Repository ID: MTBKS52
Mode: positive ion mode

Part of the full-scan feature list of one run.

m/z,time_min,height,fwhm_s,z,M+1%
111.029,1.83,2.9e1,9,-,-
241.154,1.83,1.3e1,4,-,-
183.958,1.85,5.1e0,3,-,-
221.045,1.86,6.1e0,6,-,-
123.048,1.88,3.7e1,5,-,-
147.048,1.88,2.8e1,4,-,-
215.989,1.88,2.2e1,4,-,-
102.091,1.88,6.1e0,6,-,-
270.973,1.88,4.1e0,5,-,-
123.043,1.89,2.4e1,4,-,-
298.974,1.89,6.1e0,4,-,-
130.971,1.92,5.5e1,13,-,-
202.951,1.93,1.8e1,3,-,-
111.034,1.96,2.1e1,5,-,-
130.011,1.99,7.1e0,3,-,-
101.015,1.99,5.4e0,5,-,-
120.080,2.00,4.1e0,4,-,-
112.017,2.00,7.2e0,5,-,-
149.951,2.01,1.0e1,3,-,-
158.002,2.02,2.0e1,8,-,-
139.019,2.02,1.5e1,3,-,-
100.510,2.02,1.0e1,3,-,-
193.929,2.03,9.1e0,5,-,-
249.017,2.04,7.1e0,5,-,-
186.954,2.06,2.9e1,8,-,-
195.936,2.06,3.0e0,8,-,-
113.967,2.07,3.2e1,13,-,-
114.974,2.09,1.2e1,4,-,-
186.968,2.11,3.7e1,5,-,-
143.964,2.13,1.7e1,2,-,-
112.019,2.13,9.1e0,2,-,-
116.063,2.13,5.3e0,4,-,-
275.121,2.14,3.9e1,4,-,-
183.013,2.14,9.4e0,5,-,-
130.968,2.15,6.1e1,3,-,-
128.960,2.17,3.7e1,5,-,-
114.973,2.19,1.0e1,3,-,-
111.979,2.22,6.2e0,5,-,-
202.949,2.22,2.0e1,6,-,-
111.022,2.23,3.1e1,5,-,-
110.019,2.24,1.0e1,5,-,-
112.968,2.26,8.1e0,5,-,-
101.036,2.27,1.1e1,4,-,-
200.997,2.27,3.0e0,5,-,-
202.953,2.29,1.8e1,3,-,-
184.971,2.29,8.8e0,5,-,-
128.959,2.30,2.6e1,3,-,-
287.874,2.32,3.0e0,3,-,-
165.067,2.33,5.1e0,4,-,-
128.948,2.33,2.1e1,4,-,-
112.017,2.34,1.0e1,4,-,-
130.967,2.35,6.6e1,11,-,-
128.963,2.35,2.5e1,4,-,-
113.981,2.35,2.0e1,4,-,-
156.970,2.35,1.4e1,3,-,-
145.920,2.35,8.6e0,4,-,-
159.965,2.36,1.5e1,5,-,-
149.960,2.36,1.1e1,5,-,-
141.963,2.38,6.8e1,10,-,-
102.093,2.38,8.1e0,4,-,-
100.514,2.38,7.1e0,4,-,-
111.970,2.38,6.3e0,3,-,-
182.972,2.40,1.8e1,8,-,-
113.961,2.42,2.6e1,3,-,-
169.978,2.42,9.1e0,5,-,-
158.008,2.43,2.6e1,4,-,-
308.115,2.44,5.1e0,3,-,-
185.951,2.44,5.1e0,5,-,-
139.029,2.44,1.5e1,5,-,-
149.955,2.44,1.0e1,4,-,-
157.034,2.45,1.7e1,2,-,-
112.954,2.45,7.1e0,4,-,-
154.984,2.46,1.8e1,2,-,-
110.027,2.47,1.5e1,4,-,-
111.982,2.47,6.1e0,4,-,-
182.984,2.49,1.5e1,6,-,-
149.959,2.49,7.1e0,4,-,-
112.021,2.53,1.3e1,3,-,-
129.054,2.55,8.1e0,5,-,-
102.097,2.56,6.1e0,4,-,-
137.064,2.57,4.3e1,4,-,-
117.937,2.60,5.8e0,5,-,-
147.039,2.60,4.1e0,4,-,-
129.043,2.60,1.1e1,3,-,-
114.963,2.60,7.1e0,6,-,-
202.952,2.61,1.5e1,4,-,-
110.018,2.61,1.1e1,6,-,-
186.960,2.62,4.6e1,3,-,-
128.943,2.66,1.2e1,4,-,-
113.967,2.67,3.3e1,16,-,-
110.023,2.71,1.5e1,6,-,-
169.974,2.74,6.1e0,5,-,-
111.026,2.76,4.6e1,3,-,-
129.045,2.76,1.3e1,2,-,-
422.163,2.77,6.6e1,4,-,-
112.958,2.77,6.1e0,2,-,-
110.029,2.78,1.7e1,3,-,-
100.514,2.78,8.1e0,3,-,-
156.975,2.81,1.3e1,6,-,-
139.024,2.82,1.7e1,5,-,-
102.087,2.82,5.4e0,5,-,-
112.950,2.83,5.1e0,3,-,-
154.998,2.84,1.3e1,4,-,-
100.508,2.86,1.1e1,3,-,-
139.019,2.87,1.4e1,7,-,-
130.009,2.87,1.3e1,5,-,-
142.972,2.87,8.1e0,6,-,-
119.061,2.89,6.1e0,4,-,-
139.977,2.96,1.2e1,3,-,-
111.522,2.96,6.1e0,4,-,-
111.025,2.97,4.5e1,4,-,-
156.972,2.97,1.4e1,7,-,-
143.050,2.97,6.1e0,4,-,-
126.969,2.97,4.1e0,3,-,-
113.965,2.98,3.2e1,3,-,-
154.993,2.98,1.9e1,3,-,-
100.513,2.98,7.3e0,6,-,-
221.055,2.99,5.1e0,6,-,-
179.072,3.00,2.5e0,4,-,-
102.021,3.01,9.1e0,6,-,-
114.971,3.03,1.5e1,3,-,-
184.981,3.03,1.4e1,4,-,-
171.991,3.03,1.1e1,3,-,-
128.955,3.04,3.5e1,5,-,-
158.000,3.04,2.7e1,4,-,-
236.935,3.04,9.1e0,6,-,-
112.025,3.04,1.0e1,5,-,-
101.040,3.04,8.5e0,3,-,-
111.521,3.07,9.1e0,5,-,-
102.016,3.08,9.4e0,4,-,-
102.090,3.09,3.0e0,4,-,-
434.148,3.10,1.5e1,4,-,-
112.013,3.11,1.8e1,5,-,-
193.925,3.11,7.1e0,4,-,-
143.049,3.12,1.1e1,2,-,-
156.969,3.12,9.6e0,3,-,-
155.079,3.13,4.1e0,5,-,-
131.976,3.15,4.1e0,4,-,-
130.969,3.15,6.8e1,6,-,-
114.972,3.16,1.5e1,4,-,-
172.007,3.16,1.1e1,3,-,-
171.145,3.16,5.1e0,6,-,-
117.937,3.16,4.1e0,6,-,-
113.967,3.17,4.0e1,10,-,-
140.964,3.17,5.1e0,3,-,-
111.023,3.21,6.1e1,10,-,-
113.964,3.21,3.6e1,5,-,-
186.961,3.22,4.4e1,6,-,-
130.971,3.28,6.8e1,6,-,-
156.980,3.28,1.4e1,4,-,-
110.023,3.30,2.0e1,7,-,-
139.033,3.30,1.3e1,5,-,-
142.983,3.30,7.7e0,4,-,-
258.865,3.30,6.1e0,4,-,-
210.931,3.31,9.1e0,4,-,-
102.100,3.31,5.4e0,4,-,-
113.968,3.33,3.8e1,7,-,-
154.968,3.33,9.1e0,4,-,-
102.017,3.34,1.1e1,4,-,-
142.974,3.35,7.0e0,8,-,-
100.512,3.37,9.1e0,4,-,-
325.047,3.41,2.9e1,3,-,-
361.087,3.41,8.5e0,5,-,-
233.988,3.43,4.5e1,4,-,-
100.517,3.43,5.1e0,4,-,-
186.965,3.44,5.1e1,5,-,-
130.969,3.45,7.4e1,9,-,-
102.023,3.46,1.7e1,3,-,-
147.058,3.47,1.1e1,6,-,-
149.962,3.47,1.0e1,7,-,-
151.968,3.47,3.0e0,4,-,-
110.024,3.48,2.3e1,3,-,-
139.018,3.48,1.2e1,4,-,-
111.521,3.48,6.1e0,3,-,-
141.963,3.49,4.8e1,10,-,-
111.992,3.49,9.4e0,6,-,-
113.967,3.50,3.8e1,7,-,-
100.507,3.51,1.1e1,6,-,-
143.958,3.52,1.3e1,6,-,-
112.014,3.53,2.3e1,5,-,-
437.181,3.56,1.6e1,6,-,-
457.098,3.58,2.2e1,4,-,-
130.968,3.59,5.7e1,4,-,-
199.982,3.59,4.1e0,3,-,-
102.030,3.59,1.2e1,5,-,-
140.991,3.59,6.1e0,4,-,-
338.553,3.61,4.6e1,3,-,-
597.134,3.61,2.2e1,3,-,-
119.059,3.65,9.2e0,4,-,-
110.023,3.66,1.9e1,4,-,-
128.951,3.67,2.5e1,6,-,-
141.960,3.68,5.7e1,9,-,-
130.008,3.69,1.4e1,3,-,-
171.998,3.70,1.3e1,6,-,-
101.053,3.70,1.2e1,3,-,-
137.066,3.70,5.1e0,5,-,-
158.005,3.71,3.0e1,11,-,-
111.977,3.71,1.1e1,4,-,-
100.516,3.71,8.1e0,5,-,-
143.963,3.75,1.0e1,6,-,-
